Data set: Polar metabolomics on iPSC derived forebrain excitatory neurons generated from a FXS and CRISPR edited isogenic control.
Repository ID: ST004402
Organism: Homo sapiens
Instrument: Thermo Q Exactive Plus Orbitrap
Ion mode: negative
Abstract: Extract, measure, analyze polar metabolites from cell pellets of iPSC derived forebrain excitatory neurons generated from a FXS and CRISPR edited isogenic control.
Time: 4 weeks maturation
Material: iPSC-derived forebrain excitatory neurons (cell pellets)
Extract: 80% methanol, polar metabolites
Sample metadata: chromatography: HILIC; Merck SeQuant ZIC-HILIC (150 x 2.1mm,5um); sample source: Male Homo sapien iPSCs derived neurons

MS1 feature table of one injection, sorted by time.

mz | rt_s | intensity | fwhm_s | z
187.081 | 414 | 3.8e4 | 23 | -
235.134 | 414 | 3.5e4 | 46 | -
158.126 | 414 | 3.5e4 | 6 | -
72.008 | 414 | 3.3e4 | 23 | -
228.016 | 414 | 3.2e4 | 11 | -
210.043 | 414 | 3.1e4 | 6 | -
128.009 | 415 | 2.5e5 | 14 | -
115.052 | 415 | 1.2e5 | 6 | -
203.013 | 415 | 5.7e4 | 39 | -
272.078 | 415 | 5.0e4 | 19 | -
100.003 | 415 | 4.6e4 | 40 | -
94.037 | 415 | 4.5e4 | 49 | -
297.153 | 415 | 4.5e4 | 78 | -
236.105 | 415 | 4.5e4 | 57 | -
223.039 | 415 | 4.2e4 | 6 | -
285.039 | 415 | 4.1e4 | 13 | -
207.088 | 415 | 4.1e4 | 17 | -
135.038 | 415 | 3.7e4 | 20 | -
341.109 | 415 | 3.5e4 | 40 | -
200.023 | 417 | 9.8e4 | 16 | -
163.039 | 417 | 7.4e4 | 17 | -
139.006 | 417 | 7.3e4 | 27 | -
103.998 | 417 | 7.3e4 | 94 | -
142.998 | 417 | 6.9e4 | 22 | -
211.097 | 417 | 6.0e4 | 97 | -
173.008 | 417 | 5.6e4 | 17 | -
203.051 | 417 | 3.9e4 | 10 | -
124.006 | 417 | 3.4e4 | 10 | -
95.979 | 418 | 1.5e5 | 107 | -
105.018 | 418 | 1.3e5 | 17 | -
114.094 | 418 | 9.2e4 | 16 | -
138.022 | 418 | 7.9e4 | 13 | -
339.094 | 418 | 5.4e4 | 16 | -
238.073 | 418 | 5.1e4 | 93 | -
123.901 | 418 | 4.4e4 | 19 | -
124.039 | 418 | 4.3e4 | 19 | -
379.087 | 418 | 3.6e4 | 16 | -
119.975 | 418 | 3.3e4 | 7 | -
265.044 | 419 | 2.0e5 | 10 | 1
242.041 | 419 | 1.5e5 | 17 | 1
405.105 | 419 | 7.7e4 | 10 | 1
300.026 | 419 | 5.5e4 | 14 | -
391.155 | 420 | 1.2e5 | 10 | 1
354.032 | 420 | 1.1e5 | 10 | 1
308.013 | 420 | 6.7e4 | 20 | -
189.041 | 420 | 4.9e4 | 24 | -
97.003 | 420 | 3.7e4 | 6 | -
140.985 | 420 | 3.7e4 | 22 | -
144.066 | 420 | 3.6e4 | 6 | -
126.030 | 420 | 3.4e4 | 13 | -
369.110 | 420 | 3.1e4 | 17 | -
317.112 | 421 | 9.7e4 | 13 | -
163.112 | 421 | 5.4e4 | 104 | -
121.059 | 421 | 5.0e4 | 27 | -
123.030 | 421 | 4.9e4 | 11 | -
117.045 | 421 | 4.8e4 | 11 | -
178.073 | 421 | 4.4e4 | 13 | -
198.088 | 421 | 4.3e4 | 6 | -
185.154 | 421 | 4.1e4 | 35 | -
215.068 | 421 | 4.1e4 | 10 | -
164.065 | 421 | 3.7e4 | 29 | -
427.087 | 421 | 3.5e4 | 11 | -
119.049 | 421 | 3.2e4 | 9 | -
117.020 | 423 | 1.3e5 | 10 | -
301.077 | 423 | 1.1e5 | 13 | -
172.992 | 423 | 8.9e4 | 19 | -
147.055 | 423 | 5.4e4 | 53 | -
94.040 | 423 | 5.3e4 | 9 | -
119.043 | 423 | 5.2e4 | 9 | -
126.019 | 423 | 4.8e4 | 30 | -
133.991 | 423 | 4.6e4 | 40 | -
258.099 | 423 | 4.4e4 | 20 | -
77.968 | 423 | 4.2e4 | 26 | -
160.070 | 423 | 4.1e4 | 27 | -
84.019 | 423 | 4.0e4 | 17 | -
141.066 | 423 | 4.0e4 | 27 | -
156.066 | 423 | 3.7e4 | 25 | -
96.044 | 423 | 3.3e4 | 14 | -
419.155 | 423 | 3.9e4 | 13 | 1
123.901 | 424 | 1.4e5 | 4 | -
90.932 | 424 | 1.1e5 | 6 | -
416.098 | 424 | 7.0e4 | 4 | -
116.034 | 424 | 6.1e4 | 49 | -
95.060 | 424 | 4.1e4 | 22 | -
404.105 | 424 | 3.4e4 | 14 | -
170.081 | 426 | 3.4e4 | 17 | -
217.102 | 427 | 2.2e5 | 20 | -
117.019 | 427 | 8.9e4 | 6 | -
198.088 | 427 | 4.5e4 | 7 | -
107.049 | 427 | 3.1e4 | 6 | -
100.984 | 430 | 9.1e4 | 100 | -
238.081 | 430 | 8.2e4 | 13 | -
229.048 | 431 | 9.8e4 | 13 | -
79.956 | 431 | 3.9e4 | 14 | -
156.942 | 433 | 6.8e4 | 22 | -
120.065 | 433 | 5.1e4 | 16 | -
140.977 | 433 | 3.4e4 | 19 | -
206.046 | 434 | 6.3e4 | 20 | -
117.045 | 434 | 5.7e4 | 16 | -
136.014 | 434 | 5.3e4 | 10 | -
168.049 | 434 | 5.2e4 | 29 | -
312.012 | 434 | 4.4e4 | 16 | -
188.939 | 434 | 3.9e4 | 10 | -
182.056 | 434 | 3.6e4 | 9 | -
216.052 | 434 | 3.2e4 | 7 | -
123.066 | 434 | 3.2e4 | 16 | -
162.030 | 436 | 8.0e4 | 30 | -
94.040 | 436 | 6.1e4 | 16 | -
115.014 | 436 | 5.9e4 | 29 | -
149.054 | 436 | 5.4e4 | 26 | -
195.067 | 436 | 5.3e4 | 10 | -
119.043 | 436 | 5.3e4 | 9 | -
217.084 | 436 | 4.6e4 | 12 | -
126.030 | 436 | 4.5e4 | 6 | -
123.030 | 436 | 4.3e4 | 22 | -
97.003 | 436 | 4.3e4 | 9 | -
181.051 | 436 | 4.3e4 | 9 | -
170.072 | 436 | 4.2e4 | 6 | -
146.046 | 436 | 4.0e4 | 29 | -
141.030 | 436 | 4.0e4 | 17 | -
140.965 | 436 | 3.8e4 | 12 | -
155.045 | 436 | 3.7e4 | 17 | -
192.088 | 436 | 3.6e4 | 10 | -
151.070 | 436 | 3.3e4 | 6 | -
96.044 | 436 | 3.1e4 | 9 | -
124.014 | 436 | 3.1e4 | 6 | -
174.954 | 437 | 4.7e4 | 30 | -
162.959 | 439 | 1.8e5 | 19 | -
220.007 | 439 | 5.1e4 | 10 | -
222.915 | 439 | 4.6e4 | 16 | -
215.068 | 439 | 4.2e4 | 16 | -
71.013 | 439 | 4.2e4 | 36 | -
171.077 | 439 | 3.5e4 | 14 | -
246.109 | 439 | 3.2e4 | 9 | -
287.052 | 440 | 1.1e5 | 13 | -
228.932 | 440 | 9.8e4 | 18 | -
118.004 | 440 | 6.9e4 | 42 | -
180.957 | 440 | 5.5e4 | 17 | -
151.039 | 440 | 4.2e4 | 63 | -
262.908 | 440 | 3.3e4 | 13 | -
153.066 | 440 | 3.2e4 | 9 | -
90.970 | 441 | 1.9e5 | 88 | -
123.901 | 441 | 3.1e4 | 9 | -
186.020 | 443 | 4.5e4 | 7 | -
249.016 | 443 | 3.4e4 | 9 | -
117.020 | 444 | 1.5e5 | 7 | -
147.030 | 444 | 1.0e5 | 23 | -
143.035 | 444 | 9.7e4 | 7 | -
74.992 | 444 | 7.7e4 | 33 | -
185.046 | 444 | 7.6e4 | 61 | -
177.041 | 444 | 7.4e4 | 29 | -
79.029 | 444 | 5.6e4 | 22 | -
115.029 | 444 | 5.5e4 | 22 | -
144.019 | 444 | 5.2e4 | 22 | -
178.073 | 444 | 4.7e4 | 7 | -
192.077 | 444 | 4.6e4 | 33 | -
119.035 | 444 | 4.6e4 | 9 | -
131.043 | 444 | 4.4e4 | 25 | -
106.036 | 444 | 4.0e4 | 13 | -
204.031 | 444 | 3.7e4 | 6 | -
131.060 | 444 | 3.3e4 | 6 | -
199.098 | 444 | 3.1e4 | 7 | -
221.997 | 446 | 1.5e5 | 8 | -
119.043 | 446 | 4.5e4 | 6 | -
255.822 | 446 | 3.5e4 | 6 | -
187.081 | 446 | 3.3e4 | 10 | -
257.819 | 446 | 4.4e4 | 4 | -
228.993 | 447 | 1.3e5 | 17 | -
223.994 | 447 | 5.7e4 | 6 | -
281.151 | 447 | 5.3e4 | 48 | -
292.910 | 447 | 3.3e4 | 6 | -
224.013 | 447 | 3.1e4 | 7 | -
169.833 | 449 | 1.0e5 | 14 | -
74.961 | 449 | 4.1e4 | 10 | -
195.810 | 450 | 2.3e5 | 16 | -
199.804 | 450 | 1.6e5 | 16 | -
168.835 | 450 | 1.4e5 | 16 | -
171.831 | 450 | 5.8e4 | 16 | -
167.836 | 450 | 5.8e4 | 6 | -
174.828 | 450 | 4.8e4 | 9 | -
226.012 | 450 | 3.8e4 | 15 | -
201.802 | 450 | 3.5e4 | 7 | -
117.019 | 452 | 1.2e5 | 7 | -
173.008 | 452 | 9.6e4 | 14 | -
142.998 | 452 | 7.4e4 | 23 | -
252.884 | 452 | 7.1e4 | 8 | -
170.046 | 452 | 6.9e4 | 10 | -
219.088 | 452 | 6.9e4 | 6 | -
172.070 | 452 | 6.1e4 | 9 | -
212.883 | 452 | 5.7e4 | 16 | -
227.069 | 452 | 5.5e4 | 10 | -
119.946 | 452 | 5.4e4 | 13 | -
207.088 | 452 | 5.2e4 | 19 | -
141.020 | 452 | 3.9e4 | 6 | -
126.019 | 452 | 3.5e4 | 22 | -
332.860 | 452 | 3.2e4 | 9 | -
242.104 | 453 | 9.9e4 | 22 | -
329.153 | 453 | 6.9e4 | 9 | -
201.089 | 453 | 6.5e4 | 32 | -
254.882 | 453 | 6.4e4 | 10 | -
177.041 | 453 | 5.7e4 | 13 | -
111.008 | 453 | 4.9e4 | 20 | -
154.927 | 453 | 4.9e4 | 16 | -
283.030 | 453 | 3.9e4 | 9 | -
130.956 | 453 | 3.9e4 | 6 | -
233.067 | 453 | 3.4e4 | 9 | -
224.057 | 453 | 3.2e4 | 7 | -
256.095 | 453 | 3.1e4 | 4 | -
328.169 | 453 | 2.6e5 | 12 | -
330.166 | 453 | 9.6e4 | 12 | -
136.891 | 454 | 1.5e5 | 22 | -
253.086 | 454 | 8.5e4 | 9 | -
211.931 | 454 | 8.3e4 | 12 | -
417.180 | 454 | 6.7e4 | 13 | 1
260.998 | 454 | 6.0e4 | 7 | -
262.996 | 454 | 4.9e4 | 10 | -
277.932 | 454 | 3.9e4 | 14 | -
258.921 | 455 | 2.2e5 | 19 | -
330.919 | 456 | 2.6e5 | 12 | 1
276.932 | 456 | 2.1e5 | 12 | -
209.934 | 456 | 2.0e5 | 12 | -
336.899 | 456 | 1.5e5 | 12 | 1
311.912 | 456 | 1.0e5 | 11 | -
239.004 | 456 | 8.3e4 | 9 | -
329.923 | 456 | 7.5e4 | 12 | -
245.114 | 456 | 6.7e4 | 17 | -
257.925 | 456 | 6.7e4 | 10 | -
289.070 | 456 | 6.3e4 | 10 | -
354.077 | 456 | 5.5e4 | 10 | 1
329.172 | 456 | 5.2e4 | 10 | -
311.045 | 456 | 5.0e4 | 10 | -
259.921 | 456 | 4.2e4 | 14 | -
421.036 | 456 | 3.2e4 | 12 | -
275.936 | 456 | 4.7e4 | 13 | -
110.975 | 457 | 1.8e5 | 13 | -
287.912 | 457 | 1.4e5 | 16 | 1
140.871 | 457 | 1.3e5 | 12 | -
293.055 | 457 | 1.3e5 | 8 | 1
178.071 | 457 | 1.0e5 | 10 | -
140.046 | 457 | 9.8e4 | 13 | -
224.021 | 457 | 8.4e4 | 9 | -
138.923 | 457 | 6.1e4 | 9 | -
406.903 | 457 | 5.4e4 | 13 | 1
127.050 | 457 | 5.2e4 | 7 | -
215.056 | 457 | 5.2e4 | 43 | -
293.936 | 457 | 5.0e4 | 7 | -
378.089 | 457 | 4.7e4 | 14 | -
179.859 | 457 | 4.4e4 | 13 | -
238.084 | 457 | 3.7e4 | 4 | -
157.036 | 457 | 3.5e4 | 6 | -
230.801 | 457 | 3.3e4 | 4 | 1
229.049 | 457 | 3.1e4 | 6 | -
251.107 | 458 | 8.5e4 | 12 | 1
283.977 | 458 | 5.9e4 | 9 | -
364.889 | 459 | 1.8e5 | 21 | -
363.023 | 459 | 1.4e5 | 13 | -
188.093 | 459 | 9.3e4 | 42 | -
281.980 | 459 | 9.0e4 | 7 | -
107.037 | 459 | 5.9e4 | 19 | -
146.863 | 459 | 5.9e4 | 20 | -
362.027 | 459 | 5.5e4 | 10 | -
212.928 | 459 | 5.3e4 | 10 | -
295.932 | 459 | 5.0e4 | 8 | -
137.940 | 459 | 4.9e4 | 19 | -
107.048 | 459 | 4.7e4 | 10 | -
275.963 | 459 | 4.5e4 | 10 | -
202.803 | 459 | 4.2e4 | 7 | -
221.067 | 459 | 3.8e4 | 10 | -
247.040 | 459 | 3.7e4 | 6 | -
335.902 | 459 | 3.5e4 | 10 | -
290.906 | 459 | 3.2e4 | 12 | -
259.985 | 459 | 1.5e5 | 9 | 1
295.097 | 459 | 1.4e5 | 11 | 1
366.886 | 459 | 7.3e4 | 19 | 1
207.068 | 460 | 2.4e5 | 22 | -
284.049 | 460 | 2.1e5 | 13 | -
204.036 | 460 | 1.1e5 | 7 | -
270.798 | 460 | 1.0e5 | 19 | -
154.915 | 460 | 9.8e4 | 17 | -
144.866 | 460 | 6.5e4 | 25 | -
156.912 | 460 | 6.2e4 | 9 | -
346.879 | 460 | 5.4e4 | 20 | -
220.083 | 460 | 5.3e4 | 16 | -
82.960 | 460 | 5.3e4 | 13 | -
234.930 | 460 | 4.9e4 | 22 | -
418.113 | 460 | 4.4e4 | 12 | -
259.095 | 460 | 4.0e4 | 14 | -
208.845 | 460 | 3.6e4 | 6 | -
267.035 | 460 | 3.2e4 | 13 | -
233.924 | 462 | 1.6e5 | 22 | -
190.892 | 462 | 1.5e5 | 17 | -
370.869 | 462 | 1.3e5 | 17 | -
197.957 | 462 | 9.5e4 | 22 | -
155.910 | 462 | 8.7e4 | 20 | -
112.922 | 462 | 6.4e4 | 25 | -
365.889 | 462 | 5.5e4 | 11 | -
371.137 | 462 | 5.3e4 | 10 | -
204.825 | 462 | 5.1e4 | 15 | -
182.861 | 462 | 4.6e4 | 17 | -
442.867 | 462 | 4.6e4 | 17 | 1
306.077 | 462 | 4.4e4 | 20 | -
74.961 | 462 | 4.2e4 | 7 | -
128.899 | 462 | 3.8e4 | 22 | -
310.902 | 463 | 1.9e5 | 20 | -
178.858 | 463 | 6.0e4 | 23 | -
368.077 | 463 | 5.9e4 | 10 | 1
174.860 | 463 | 5.6e4 | 25 | -
111.008 | 463 | 4.3e4 | 10 | -
247.061 | 463 | 3.9e4 | 17 | 1
268.914 | 463 | 3.1e4 | 12 | -
248.054 | 465 | 1.7e5 | 21 | -
346.891 | 465 | 1.1e5 | 19 | -
220.101 | 465 | 6.2e4 | 19 | -
217.059 | 465 | 4.8e4 | 7 | -
348.889 | 465 | 4.6e4 | 19 | 1
72.942 | 465 | 3.9e4 | 12 | -
219.088 | 465 | 3.5e4 | 7 | -
292.892 | 466 | 1.6e5 | 18 | -
163.039 | 466 | 6.5e4 | 33 | -
112.984 | 466 | 4.9e4 | 12 | -
311.902 | 466 | 4.6e4 | 19 | -
134.071 | 466 | 4.6e4 | 9 | -
104.024 | 466 | 4.5e4 | 7 | -
286.049 | 466 | 4.2e4 | 12 | -
371.869 | 466 | 3.5e4 | 17 | -
124.039 | 466 | 3.3e4 | 7 | -
286.880 | 467 | 1.2e5 | 14 | -
288.877 | 467 | 9.3e4 | 13 | -
293.891 | 467 | 4.9e4 | 17 | -
161.056 | 467 | 3.2e4 | 6 | -
116.034 | 469 | 1.3e5 | 38 | -
430.836 | 469 | 4.0e4 | 17 | -
148.863 | 470 | 2.7e5 | 16 | -
134.883 | 470 | 2.5e5 | 15 | -
156.029 | 470 | 5.5e4 | 10 | -
142.040 | 470 | 5.3e4 | 15 | -
70.945 | 470 | 4.0e4 | 7 | -
203.057 | 470 | 3.9e4 | 9 | -
104.034 | 470 | 3.9e4 | 12 | -
135.019 | 470 | 3.7e4 | 9 | -
167.057 | 470 | 3.7e4 | 7 | -
126.030 | 470 | 3.6e4 | 15 | -
170.846 | 470 | 3.3e4 | 7 | -
176.056 | 472 | 2.4e5 | 9 | -
174.946 | 472 | 1.8e5 | 22 | -
132.945 | 472 | 1.8e5 | 19 | -
234.921 | 472 | 1.2e5 | 21 | -
152.883 | 472 | 1.2e5 | 25 | -
150.886 | 472 | 1.1e5 | 26 | -
112.998 | 472 | 1.1e5 | 16 | -
345.080 | 472 | 4.9e4 | 9 | -
173.957 | 472 | 4.8e4 | 15 | -
262.784 | 472 | 4.7e4 | 16 | -
201.113 | 472 | 4.4e4 | 7 | -
264.781 | 472 | 4.3e4 | 15 | -
260.787 | 472 | 4.1e4 | 4 | -
112.014 | 472 | 3.7e4 | 12 | -
254.939 | 472 | 3.3e4 | 22 | -
266.804 | 472 | 7.5e4 | 19 | -
102.018 | 473 | 1.9e5 | 17 | -
154.946 | 473 | 1.5e5 | 25 | -
130.929 | 473 | 1.4e5 | 20 | -
268.801 | 473 | 1.3e5 | 21 | -
136.862 | 473 | 1.2e5 | 40 | -
105.018 | 473 | 1.1e5 | 22 | -
268.902 | 473 | 1.0e5 | 21 | -
175.996 | 473 | 9.6e4 | 9 | -
180.859 | 473 | 9.3e4 | 25 | -
326.065 | 473 | 9.1e4 | 12 | 1
252.942 | 473 | 8.7e4 | 6 | -
229.948 | 473 | 8.3e4 | 8 | -
219.052 | 473 | 7.9e4 | 25 | -
177.859 | 473 | 7.2e4 | 26 | -
200.806 | 473 | 6.9e4 | 28 | -
198.809 | 473 | 5.5e4 | 22 | -
217.059 | 473 | 4.7e4 | 7 | -
270.899 | 473 | 4.4e4 | 22 | -
176.858 | 473 | 4.4e4 | 22 | -
272.795 | 473 | 4.3e4 | 6 | -
221.067 | 473 | 4.2e4 | 13 | -
344.110 | 473 | 3.8e4 | 10 | -
175.072 | 473 | 3.7e4 | 9 | -
379.115 | 473 | 3.4e4 | 12 | -
360.011 | 473 | 3.2e4 | 7 | -
182.856 | 473 | 3.2e4 | 12 | -
282.034 | 473 | 3.2e4 | 9 | -
287.042 | 473 | 3.1e4 | 4 | -
273.974 | 473 | 3.1e4 | 6 | -
290.088 | 474 | 2.6e5 | 13 | -
227.951 | 474 | 1.4e5 | 4 | -
300.002 | 474 | 6.1e4 | 14 | -
331.072 | 474 | 4.6e4 | 10 | -
281.108 | 474 | 4.0e4 | 23 | -
84.942 | 475 | 2.6e5 | 38 | -
152.871 | 475 | 2.5e5 | 30 | -
209.934 | 475 | 2.0e5 | 7 | -
154.868 | 475 | 1.8e5 | 10 | -
220.048 | 475 | 1.7e5 | 25 | -
88.003 | 475 | 1.5e5 | 20 | -
119.034 | 475 | 1.4e5 | 36 | -
